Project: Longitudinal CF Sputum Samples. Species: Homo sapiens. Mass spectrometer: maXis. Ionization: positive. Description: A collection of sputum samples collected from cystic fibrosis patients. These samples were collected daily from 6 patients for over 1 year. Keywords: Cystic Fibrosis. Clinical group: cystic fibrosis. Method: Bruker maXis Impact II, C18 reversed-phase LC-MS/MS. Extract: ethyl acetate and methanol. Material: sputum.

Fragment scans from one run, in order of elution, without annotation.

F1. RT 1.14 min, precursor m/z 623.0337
203.0992 / 9%
333.9542 / 13%
353.9561 / 9%
391.9681 / 10%
393.9725 / 27%
413.9796 / 10%
415.9752 / 17%
455.9848 / 15%
475.9947 / 22%
477.9888 / 31%
540.0056 / 100%
558.0190 / 33%
623.0334 / 56%

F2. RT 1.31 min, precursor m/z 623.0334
291.9373 / 11%
311.9457 / 12%
329.9623 / 11%
393.9698 / 21%
413.9788 / 11%
415.9768 / 11%
455.9867 / 11%
476.0018 / 25%
477.9877 / 46%
540.0085 / 100%
542.0121 / 11%
558.0165 / 44%
623.0322 / 85%

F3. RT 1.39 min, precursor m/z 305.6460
70.0600 / 24%
72.0762 / 5%
84.0395 / 46%
85.0245 / 4%
93.0398 / 5%
95.0548 / 3%
102.0515 / 14%
110.0676 / 100%
111.0702 / 8%
120.0493 / 3%
129.1030 / 3%
147.1096 / 3%
148.0853 / 3%
156.0744 / 9%
166.0566 / 9%
167.0803 / 5%
169.1296 / 7%
176.0812 / 23%
194.0897 / 4%
195.0768 / 3%
204.0752 / 3%
215.1400 / 17%
216.1458 / 4%
221.1037 / 23%
222.1059 / 6%
235.1169 / 8%
239.1143 / 6%
249.0981 / 15%
250.0803 / 7%
267.1104 / 14%
288.1823 / 4%

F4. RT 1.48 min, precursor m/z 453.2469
99.0507 / 3%
110.0678 / 4%
126.0092 / 3%
129.0997 / 3%
166.0952 / 3%
188.0709 / 2%
194.0357 / 3%
211.0643 / 4%
221.1022 / 2%
239.1155 / 2%
255.0548 / 100%
256.0570 / 13%
257.0543 / 4%
270.0664 / 12%
356.1042 / 5%
374.1162 / 2%

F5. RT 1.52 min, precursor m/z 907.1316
255.0546 / 100%
256.0557 / 13%
257.0512 / 4%
356.1031 / 12%
374.1137 / 24%
375.1167 / 4%

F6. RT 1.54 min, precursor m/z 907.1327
255.0543 / 100%
256.0573 / 10%
257.0533 / 5%
270.0641 / 3%
356.1038 / 11%
374.1139 / 20%
375.1160 / 4%

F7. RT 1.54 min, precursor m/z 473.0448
99.0506 / 5%
113.9822 / 4%
125.0420 / 5%
126.0078 / 22%
147.9916 / 7%
211.0657 / 8%
215.1350 / 4%
249.0433 / 7%
253.0382 / 5%
255.0550 / 100%
256.0576 / 11%
257.0481 / 6%
266.0097 / 4%
267.0135 / 38%
270.0665 / 6%
271.0709 / 5%
272.0607 / 4%
277.0346 / 8%
282.9821 / 16%
292.0531 / 10%
296.0345 / 9%
300.9925 / 39%
301.9968 / 8%
310.0523 / 12%
319.0005 / 7%
335.0758 / 13%
353.0536 / 41%
356.0993 / 10%
369.0206 / 15%
378.0845 / 4%
387.0273 / 12%
388.0253 / 5%
396.0956 / 51%
397.1025 / 7%
430.0699 / 4%

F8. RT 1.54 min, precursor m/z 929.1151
255.0559 / 25%
256.0568 / 4%
335.0777 / 3%
353.0533 / 6%
356.1135 / 2%
374.1122 / 3%
396.0961 / 100%
397.0959 / 16%
398.0920 / 6%
785.1736 / 3%

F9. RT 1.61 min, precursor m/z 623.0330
247.9352 / 10%
289.9464 / 10%
331.9529 / 9%
351.9398 / 12%
355.1565 / 9%
393.9673 / 13%
395.9779 / 9%
413.9725 / 12%
415.9642 / 14%
455.9864 / 12%
475.9929 / 24%
477.9897 / 29%
540.0048 / 100%
540.9993 / 11%
558.0193 / 35%
623.0330 / 69%

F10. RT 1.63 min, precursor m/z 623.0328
129.1000 / 9%
287.9444 / 8%
354.9417 / 10%
355.1597 / 12%
393.9726 / 14%
395.9735 / 13%
413.9654 / 17%
415.9703 / 19%
416.9565 / 9%
455.9890 / 28%
475.9954 / 35%
477.9955 / 37%
540.0055 / 100%
541.0036 / 12%
558.0154 / 41%
623.0334 / 84%

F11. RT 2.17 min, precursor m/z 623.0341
329.9628 / 13%
331.9444 / 12%
351.9642 / 10%
393.9714 / 27%
413.9742 / 12%
415.9720 / 10%
455.9853 / 25%
475.9965 / 39%
477.9886 / 53%
540.0071 / 100%
541.0103 / 27%
558.0197 / 31%
623.0395 / 86%

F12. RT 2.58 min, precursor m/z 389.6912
70.0602 / 50%
83.0557 / 12%
86.0916 / 5%
102.0498 / 4%
110.0672 / 100%
111.0725 / 6%
129.0578 / 4%
136.0827 / 7%
141.0972 / 6%
156.0723 / 7%
169.0946 / 4%
199.1075 / 11%
215.1373 / 35%
221.1009 / 15%
227.1010 / 18%
231.0956 / 4%
233.1099 / 4%
235.1176 / 7%
239.1138 / 4%
249.0976 / 11%
253.1281 / 5%
259.0885 / 4%
267.1051 / 7%
295.1015 / 4%
316.1717 / 4%
350.1482 / 6%
352.2041 / 5%
354.1713 / 11%
354.6786 / 4%
356.1508 / 8%
378.1433 / 12%

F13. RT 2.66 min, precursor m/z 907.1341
255.0547 / 100%
256.0601 / 17%
257.0506 / 12%
356.1003 / 15%
357.0993 / 4%
374.1123 / 23%
375.1219 / 6%

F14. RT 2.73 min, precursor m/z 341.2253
84.0384 / 11%
84.0764 / 21%
86.0920 / 17%
93.0413 / 8%
110.0675 / 100%
112.0777 / 9%
113.0657 / 6%
129.1010 / 9%
136.0740 / 10%
137.0761 / 7%
183.1449 / 6%
185.1265 / 8%
200.1529 / 6%
226.1368 / 6%
236.1779 / 7%
244.1637 / 6%
274.2168 / 6%
276.1685 / 6%
280.1584 / 6%
297.1921 / 6%
309.1504 / 6%
315.2051 / 8%
321.1394 / 6%

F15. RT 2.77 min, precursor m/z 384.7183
70.0602 / 46%
71.0650 / 6%
84.0385 / 29%
84.0757 / 27%
86.0928 / 8%
88.0362 / 6%
102.0522 / 42%
110.0540 / 5%
110.0664 / 11%
120.0770 / 5%
129.1000 / 22%
130.0448 / 5%
130.0867 / 6%
136.0596 / 6%
136.0734 / 5%
147.1107 / 36%
155.0786 / 28%
173.0886 / 27%
174.0944 / 8%
183.1145 / 8%
183.1480 / 38%
185.1019 / 6%
209.1262 / 5%
211.1081 / 8%
211.1441 / 23%
212.1433 / 5%
226.1532 / 11%
228.1348 / 6%
244.1660 / 100%
245.1676 / 6%
254.1591 / 6%
296.1620 / 7%
323.1634 / 6%
325.1867 / 18%
341.1840 / 8%
358.2079 / 20%

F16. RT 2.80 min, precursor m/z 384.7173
70.0602 / 41%
84.0399 / 33%
84.0766 / 27%
86.0920 / 14%
102.0500 / 34%
103.0536 / 4%
110.0611 / 7%
110.0662 / 10%
120.0769 / 5%
129.0998 / 31%
130.0826 / 12%
136.0722 / 12%
147.1115 / 23%
155.0786 / 49%
173.0908 / 39%
174.1007 / 4%
183.1125 / 10%
183.1477 / 63%
184.1063 / 4%
184.1532 / 10%
195.0795 / 6%
211.1439 / 30%
212.1003 / 4%
226.1553 / 22%
228.1334 / 4%
244.1646 / 100%
245.1695 / 11%
258.1469 / 7%
278.1519 / 4%
280.1310 / 5%
313.1848 / 11%
324.1610 / 5%
325.1880 / 22%
341.1817 / 12%
358.2122 / 18%
369.1754 / 8%

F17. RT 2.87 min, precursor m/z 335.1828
72.0751 / 16%
74.0543 / 9%
84.0398 / 6%
84.0761 / 12%
86.0922 / 9%
95.0549 / 4%
102.0504 / 16%
110.0680 / 6%
112.0856 / 4%
120.0625 / 18%
124.0837 / 46%
129.0615 / 4%
129.0992 / 6%
147.1118 / 5%
180.0761 / 10%
181.1087 / 4%
190.0959 / 8%
201.1203 / 4%
208.1025 / 6%
209.1021 / 14%
210.1035 / 5%
218.0909 / 7%
235.1177 / 24%
237.0986 / 6%
239.1454 / 4%
246.0892 / 4%
253.1316 / 22%
263.1152 / 40%
264.0962 / 11%
281.1241 / 100%
282.1273 / 13%
283.1272 / 4%
292.1380 / 7%
310.1493 / 6%
320.1390 / 18%
321.1421 / 5%

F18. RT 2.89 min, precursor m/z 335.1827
70.0600 / 6%
72.0756 / 13%
74.0551 / 6%
84.0391 / 11%
84.0763 / 10%
86.0916 / 9%
95.0551 / 4%
102.0510 / 11%
110.0640 / 9%
116.0687 / 6%
120.0628 / 14%
124.0833 / 23%
125.0815 / 4%
129.0992 / 11%
136.0741 / 7%
170.0841 / 6%
171.1069 / 5%
180.0739 / 16%
181.0950 / 7%
190.0969 / 8%
201.1228 / 4%
208.1139 / 8%
209.0980 / 10%
218.0914 / 4%
219.1191 / 4%
235.1180 / 22%
237.0997 / 11%
253.1275 / 18%
263.1149 / 24%
264.1129 / 16%
269.1216 / 4%
281.1243 / 100%
282.1284 / 11%
310.1519 / 4%
320.1302 / 8%
332.1299 / 4%

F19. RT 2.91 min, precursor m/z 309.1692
70.0600 / 75%
72.0758 / 42%
74.0552 / 8%
82.0615 / 9%
84.0403 / 32%
84.0754 / 100%
85.0809 / 7%
86.0922 / 83%
88.0355 / 17%
99.0870 / 8%
102.0509 / 15%
103.0488 / 9%
110.0674 / 37%
112.0845 / 12%
113.0662 / 12%
115.0832 / 22%
116.0664 / 14%
120.0769 / 62%
121.0776 / 10%
127.0841 / 17%
129.0996 / 80%
130.0843 / 11%
130.0992 / 10%
136.0736 / 19%
141.1033 / 9%
142.0831 / 24%
147.1131 / 10%
156.1011 / 13%
158.0893 / 19%
175.1168 / 48%
187.1049 / 32%
201.1221 / 39%
226.1185 / 9%
242.1926 / 8%
269.1245 / 8%
288.2027 / 21%

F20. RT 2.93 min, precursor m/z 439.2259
70.0599 / 29%
72.0752 / 15%
102.0498 / 8%
110.0667 / 100%
120.0760 / 5%
129.0994 / 12%
136.0753 / 7%
141.1028 / 7%
143.1149 / 26%
162.1010 / 7%
171.1098 / 8%
190.0936 / 5%
199.1097 / 21%
215.1385 / 69%
216.1435 / 7%
221.1022 / 23%
227.0993 / 20%
233.1090 / 8%
235.1211 / 10%
239.1160 / 10%
249.0921 / 12%
267.1097 / 14%
322.1656 / 5%
331.1711 / 5%
334.1884 / 7%
350.1463 / 5%
352.2009 / 11%
354.1719 / 24%
354.6776 / 9%
356.1465 / 25%
368.1617 / 5%
378.1390 / 8%
379.1302 / 6%
396.1551 / 27%
397.1535 / 7%
424.1487 / 16%

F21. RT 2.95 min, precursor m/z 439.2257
70.0587 / 35%
72.0742 / 18%
84.0748 / 10%
86.0910 / 8%
102.0513 / 11%
110.0671 / 100%
120.0751 / 8%
143.1145 / 26%
162.1013 / 12%
171.1098 / 16%
199.1084 / 22%
201.1188 / 7%
203.1004 / 18%
204.0994 / 7%
211.1436 / 7%
215.1391 / 45%
216.1427 / 18%
221.1018 / 22%
222.1069 / 6%
227.1030 / 27%
235.1243 / 10%
239.1118 / 12%
244.1665 / 7%
249.1016 / 12%
251.1120 / 6%
267.1092 / 29%
298.1378 / 6%
316.1803 / 11%
352.2010 / 14%
354.1694 / 16%
356.1480 / 33%
357.1516 / 6%
378.1365 / 8%
379.1421 / 7%
396.1530 / 20%
424.1526 / 13%

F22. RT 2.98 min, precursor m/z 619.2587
70.0612 / 14%
84.0404 / 12%
86.0903 / 23%
88.0349 / 12%
102.0494 / 30%
127.0818 / 11%
132.1009 / 22%
141.0618 / 10%
155.0802 / 14%
167.0439 / 10%
184.0699 / 14%
185.0728 / 10%
202.0798 / 32%
203.0651 / 13%
213.0869 / 12%
217.0807 / 21%
218.0864 / 11%
230.0767 / 100%
231.0812 / 17%
241.0769 / 14%
243.1317 / 41%
245.0796 / 10%
259.0958 / 27%
300.0793 / 20%
342.0938 / 24%
359.1177 / 68%
384.1031 / 12%
393.9717 / 20%
395.9706 / 12%
455.9837 / 15%
471.1458 / 9%
476.0007 / 24%
477.9934 / 18%
488.1574 / 13%
540.0076 / 64%
558.0123 / 33%

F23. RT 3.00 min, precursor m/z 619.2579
70.0592 / 17%
84.0400 / 19%
102.0505 / 29%
110.0681 / 15%
113.0647 / 10%
115.0811 / 13%
129.1012 / 13%
130.0488 / 22%
132.0969 / 18%
139.0482 / 13%
181.0580 / 12%
184.0649 / 13%
187.0699 / 10%
202.0803 / 33%
203.0657 / 20%
217.0840 / 20%
230.0762 / 85%
241.0789 / 15%
243.1301 / 20%
244.1265 / 11%
245.0804 / 15%
300.0827 / 12%
300.1222 / 13%
324.0819 / 15%
325.0673 / 13%
341.1116 / 10%
354.1680 / 11%
359.1194 / 37%
374.1182 / 11%
393.9745 / 14%
413.9771 / 11%
415.9714 / 13%
475.9940 / 12%
477.9874 / 14%
540.0053 / 100%
558.0180 / 34%

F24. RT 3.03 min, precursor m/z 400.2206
70.0604 / 8%
84.0410 / 10%
86.0912 / 21%
102.0518 / 9%
110.0690 / 9%
112.0850 / 8%
113.0681 / 9%
120.0762 / 7%
129.0629 / 9%
129.0979 / 9%
132.1022 / 10%
136.0731 / 7%
159.0743 / 19%
181.0926 / 12%
197.1263 / 34%
209.0931 / 18%
215.1381 / 9%
225.1239 / 6%
227.1022 / 9%
240.1413 / 9%
251.1149 / 10%
252.0950 / 5%
263.1396 / 5%
268.1451 / 8%
269.1243 / 7%
271.1826 / 6%
272.1599 / 6%
286.1531 / 100%
287.1507 / 10%

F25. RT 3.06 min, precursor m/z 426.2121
70.0229 / 6%
70.0598 / 32%
72.0763 / 8%
84.0393 / 27%
84.0770 / 19%
86.0916 / 13%
88.0351 / 20%
98.0197 / 7%
102.0498 / 29%
110.0668 / 18%
120.0763 / 10%
129.0996 / 25%
130.0860 / 13%
136.0359 / 10%
136.0730 / 48%
137.0746 / 7%
147.1117 / 35%
154.0459 / 9%
157.0594 / 7%
172.0608 / 17%
181.0589 / 27%
182.0458 / 8%
197.1256 / 6%
199.0705 / 10%
199.1094 / 9%
217.0814 / 75%
226.1535 / 16%
235.1434 / 8%
237.1225 / 56%
244.1642 / 100%
245.0755 / 18%
245.1708 / 17%
265.1212 / 10%
293.0721 / 7%
343.2347 / 9%
346.1233 / 7%

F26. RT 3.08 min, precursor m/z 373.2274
70.0606 / 6%
84.0759 / 50%
86.0917 / 36%
88.0334 / 5%
101.1046 / 5%
110.0679 / 3%
113.1039 / 3%
120.0772 / 3%
129.0993 / 100%
130.1042 / 7%
132.0981 / 5%
139.0872 / 3%
141.0997 / 9%
147.1112 / 4%
156.0991 / 19%
157.0968 / 3%
159.0754 / 3%
166.0837 / 3%
183.1129 / 7%
184.0987 / 5%
195.1138 / 7%
201.1226 / 60%
202.1236 / 6%
213.1223 / 4%
214.1254 / 3%
222.1227 / 6%
229.1146 / 3%
240.1339 / 29%
241.1240 / 7%
243.1680 / 5%
252.1656 / 5%
258.1462 / 9%
260.1971 / 20%
268.1239 / 5%
350.2224 / 3%
371.2309 / 9%

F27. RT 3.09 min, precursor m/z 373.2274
84.0395 / 4%
84.0764 / 54%
86.0915 / 44%
87.0966 / 3%
88.0340 / 7%
101.1041 / 4%
102.0521 / 5%
110.0674 / 6%
112.0715 / 4%
120.0788 / 3%
129.0989 / 100%
130.1027 / 6%
132.0979 / 4%
136.0734 / 6%
139.0854 / 5%
141.0998 / 13%
147.1112 / 6%
156.0998 / 19%
166.0847 / 2%
183.1115 / 6%
184.0951 / 4%
195.1119 / 5%
197.1254 / 4%
201.1221 / 53%
202.1248 / 4%
213.1220 / 5%
222.1234 / 6%
240.1345 / 30%
241.1360 / 6%
243.1696 / 9%
258.1461 / 6%
260.1976 / 16%
276.1569 / 3%
315.7173 / 3%
371.2263 / 7%

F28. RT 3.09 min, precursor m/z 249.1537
69.0635 / 6%
73.0369 / 2%
74.0549 / 2%
82.0601 / 3%
84.0390 / 7%
84.0760 / 100%
85.0348 / 10%
85.0792 / 8%
86.0923 / 35%
88.0357 / 6%
96.0764 / 4%
101.1053 / 3%
102.0504 / 3%
110.0191 / 10%
112.0733 / 5%
113.1031 / 8%
129.0986 / 68%
130.1032 / 5%
132.1046 / 3%
139.0839 / 7%
141.0995 / 14%
147.1103 / 4%
156.1015 / 4%
177.1024 / 2%
178.1267 / 2%
194.1294 / 6%
195.1104 / 6%
201.1213 / 6%
213.1204 / 4%
222.1245 / 5%
223.1094 / 2%
225.1628 / 2%
240.1356 / 23%
241.1192 / 5%
241.1468 / 3%
243.1703 / 4%

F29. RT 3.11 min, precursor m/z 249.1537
69.0640 / 12%
73.0347 / 3%
84.0398 / 9%
84.0760 / 100%
85.0335 / 8%
85.0625 / 3%
85.0783 / 5%
86.0912 / 32%
88.0350 / 3%
102.0556 / 4%
110.0180 / 9%
111.0854 / 3%
112.0727 / 4%
113.1022 / 5%
114.1092 / 4%
129.0991 / 62%
130.1019 / 7%
139.0811 / 5%
141.0989 / 5%
147.1153 / 3%
150.0895 / 3%
156.0987 / 10%
195.1154 / 9%
201.1262 / 4%
208.1243 / 3%
222.1237 / 7%
240.1342 / 11%
241.1140 / 4%

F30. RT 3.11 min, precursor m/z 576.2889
70.0602 / 9%
84.0763 / 15%
86.0915 / 14%
102.0525 / 4%
110.0671 / 100%
111.0696 / 6%
116.0699 / 4%
129.0991 / 21%
130.0826 / 11%
136.0703 / 5%
147.1083 / 9%
148.1139 / 4%
171.1133 / 4%
183.1110 / 9%
185.0872 / 9%
213.0856 / 12%
216.1313 / 4%
229.1530 / 15%
234.1434 / 17%
242.0780 / 5%
256.0921 / 7%
274.0980 / 5%
286.1397 / 4%
314.1342 / 9%
320.1718 / 23%
321.1777 / 20%
327.1277 / 5%
348.1679 / 61%
349.1700 / 11%
353.1452 / 6%
371.1570 / 15%
456.2400 / 9%
471.2364 / 6%
560.2411 / 7%
561.2504 / 5%
576.2895 / 17%

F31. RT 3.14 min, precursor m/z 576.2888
70.0593 / 14%
84.0400 / 8%
84.0757 / 16%
86.0916 / 21%
102.0498 / 7%
110.0672 / 100%
120.0766 / 5%
129.0987 / 22%
130.0818 / 18%
136.0766 / 6%
147.1104 / 13%
183.1115 / 8%
185.0897 / 6%
187.1049 / 4%
201.1197 / 8%
213.0868 / 10%
229.1555 / 14%
234.1418 / 13%
235.1188 / 4%
240.1293 / 6%
263.1093 / 5%
274.1037 / 6%
302.1659 / 5%
303.1743 / 4%
308.1519 / 4%
314.1369 / 6%
320.1726 / 12%
321.1799 / 21%
327.1333 / 6%
348.1681 / 43%
349.1705 / 10%
371.1591 / 15%
456.2473 / 9%
457.2470 / 5%
484.2417 / 7%
576.2849 / 9%

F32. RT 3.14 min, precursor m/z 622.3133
70.0601 / 25%
84.0386 / 5%
84.0760 / 5%
86.0897 / 6%
101.0672 / 6%
110.0640 / 6%
116.0646 / 5%
129.1008 / 11%
159.0765 / 6%
168.0648 / 6%
201.1218 / 9%
202.1261 / 5%
203.1015 / 100%
204.1064 / 11%
212.1030 / 6%
213.0934 / 5%
226.1196 / 6%
229.1156 / 6%
230.1185 / 9%
231.0948 / 30%
325.1865 / 6%
330.1321 / 11%
331.1624 / 6%
331.9522 / 6%
332.1465 / 5%
342.1220 / 5%
359.1516 / 8%
393.9704 / 8%
413.9782 / 8%
415.9722 / 8%
456.2090 / 7%
475.9911 / 14%
477.9899 / 16%
540.0079 / 33%
558.0223 / 9%
601.2946 / 11%

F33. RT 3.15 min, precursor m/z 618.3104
70.0601 / 39%
84.0751 / 12%
87.0498 / 9%
102.0506 / 13%
129.0983 / 17%
133.0583 / 10%
187.1084 / 22%
201.1251 / 20%
203.1007 / 100%
204.1068 / 9%
212.0974 / 7%
213.0848 / 8%
215.1039 / 12%
215.1357 / 9%
216.1007 / 13%
217.0810 / 9%
226.1553 / 8%
227.1016 / 12%
231.0989 / 33%
240.1311 / 8%
245.0754 / 7%
249.0972 / 18%
258.1055 / 10%
267.1075 / 14%
272.1541 / 13%
288.1237 / 10%
314.1380 / 7%
330.1284 / 20%
331.1338 / 8%
380.1908 / 9%
403.1827 / 7%
415.9700 / 8%
433.2078 / 8%
540.0121 / 24%
557.3110 / 11%
558.0164 / 22%

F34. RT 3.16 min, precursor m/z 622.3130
70.0607 / 26%
84.0384 / 5%
84.0767 / 9%
86.0910 / 11%
101.0662 / 6%
102.0515 / 5%
116.0676 / 4%
129.0593 / 5%
129.0991 / 15%
140.0682 / 9%
203.1021 / 100%
204.1066 / 7%
208.1083 / 5%
213.0844 / 6%
230.1139 / 8%
231.0978 / 13%
240.1335 / 7%
245.9367 / 5%
249.0948 / 5%
258.1471 / 5%
331.9499 / 6%
353.9587 / 4%
359.1617 / 5%
360.1644 / 4%
372.1878 / 6%
413.9797 / 10%
415.9750 / 4%
442.1949 / 5%
455.9840 / 4%
466.2000 / 5%
475.9897 / 9%
477.9915 / 13%
540.0059 / 32%
558.0169 / 13%
584.2781 / 5%
601.2969 / 8%

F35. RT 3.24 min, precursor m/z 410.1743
70.0619 / 6%
84.0396 / 13%
84.0762 / 6%
86.0917 / 28%
102.0520 / 8%
110.0679 / 20%
116.0665 / 7%
118.0824 / 9%
119.0459 / 3%
120.0773 / 6%
123.0388 / 6%
129.0992 / 21%
132.1013 / 7%
136.0723 / 31%
138.0867 / 6%
141.1030 / 9%
143.1167 / 11%
155.0787 / 4%
156.1006 / 12%
157.0990 / 4%
165.0529 / 18%
166.0891 / 5%
182.0785 / 9%
183.1138 / 8%
184.0996 / 4%
201.1222 / 100%
202.1272 / 11%
208.1021 / 4%
227.1092 / 4%
229.1503 / 4%
236.1356 / 4%
238.0887 / 3%
272.1341 / 10%
295.1665 / 4%
358.1868 / 5%
386.1806 / 14%

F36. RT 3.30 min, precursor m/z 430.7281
70.0591 / 10%
74.0549 / 3%
84.0369 / 3%
86.0914 / 20%
110.0671 / 4%
112.0825 / 5%
113.0673 / 6%
115.0817 / 3%
120.0763 / 8%
125.0659 / 4%
129.0594 / 3%
129.0995 / 6%
130.0858 / 3%
132.0992 / 3%
138.0870 / 4%
141.0983 / 7%
142.1164 / 3%
156.1008 / 13%
172.1102 / 3%
183.1124 / 9%
197.1010 / 8%
201.1223 / 100%
202.1254 / 10%
229.1165 / 12%
243.1335 / 5%
255.1061 / 5%
257.1716 / 5%
268.1394 / 3%
269.1230 / 4%
303.1800 / 4%
312.1284 / 8%
328.2138 / 5%
329.1549 / 3%
383.1707 / 9%
400.2060 / 6%
401.1956 / 3%

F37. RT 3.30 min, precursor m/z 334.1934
70.0598 / 33%
86.0924 / 27%
88.0333 / 11%
104.0497 / 18%
107.0454 / 15%
108.0526 / 8%
110.0678 / 25%
122.0688 / 9%
124.1097 / 7%
129.0995 / 16%
130.0843 / 26%
136.0724 / 73%
137.0766 / 7%
146.0581 / 26%
147.1109 / 23%
156.0752 / 11%
160.0730 / 7%
167.0908 / 13%
169.1307 / 18%
193.1082 / 18%
195.0863 / 30%
206.0789 / 11%
211.1174 / 13%
217.1349 / 11%
221.1030 / 26%
222.0880 / 12%
229.1534 / 10%
239.1140 / 100%
240.1149 / 9%
243.1308 / 7%
251.1019 / 42%
278.1261 / 7%
278.1555 / 21%
292.1781 / 7%
296.1353 / 19%
322.1502 / 41%

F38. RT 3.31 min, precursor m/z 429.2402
70.0599 / 9%
84.0766 / 6%
86.0927 / 35%
88.0341 / 8%
98.0189 / 7%
110.0684 / 21%
112.0792 / 10%
113.0670 / 6%
115.0839 / 13%
120.0611 / 17%
129.0979 / 16%
141.1010 / 14%
156.0066 / 6%
156.0770 / 7%
156.0991 / 15%
157.0972 / 7%
173.1273 / 6%
183.1119 / 13%
184.0989 / 8%
197.1011 / 12%
201.1219 / 100%
202.1259 / 14%
227.1134 / 7%
229.1158 / 13%
235.1137 / 8%
243.1417 / 8%
255.1114 / 8%
268.1397 / 8%
285.1648 / 6%
303.1747 / 6%
310.1543 / 6%
312.1306 / 14%
330.1514 / 7%
383.1691 / 16%
388.1802 / 9%
400.1945 / 21%

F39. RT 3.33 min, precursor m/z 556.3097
70.0595 / 25%
72.0743 / 19%
86.0916 / 17%
110.0681 / 7%
116.0644 / 7%
120.0751 / 6%
127.0829 / 5%
129.0972 / 9%
136.0739 / 13%
157.0944 / 6%
173.1268 / 6%
186.1226 / 14%
193.0970 / 12%
201.1188 / 5%
211.1403 / 5%
212.0972 / 8%
213.0852 / 21%
214.1177 / 22%
215.1390 / 9%
227.1087 / 6%
230.1121 / 100%
231.1125 / 16%
279.1334 / 8%
299.2085 / 5%
300.1624 / 5%
309.1198 / 7%
311.1740 / 5%
325.1882 / 6%
326.1408 / 5%
343.1990 / 7%

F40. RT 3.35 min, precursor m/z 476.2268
70.0607 / 6%
84.0403 / 13%
84.0757 / 11%
86.0917 / 56%
102.0498 / 18%
110.0671 / 4%
120.0780 / 20%
129.0999 / 20%
130.0816 / 6%
138.0884 / 5%
141.0639 / 5%
141.1001 / 9%
147.1100 / 12%
156.0990 / 12%
159.0758 / 15%
181.0570 / 11%
183.1117 / 10%
184.0953 / 7%
187.0699 / 19%
199.0706 / 15%
201.1224 / 100%
202.1257 / 6%
215.1406 / 4%
217.0830 / 12%
226.0834 / 5%
227.0647 / 7%
229.1157 / 7%
231.1024 / 4%
234.1215 / 9%
244.0914 / 5%
245.0768 / 14%
259.0935 / 5%
294.1812 / 20%
295.1875 / 5%
316.1186 / 11%
408.2285 / 5%
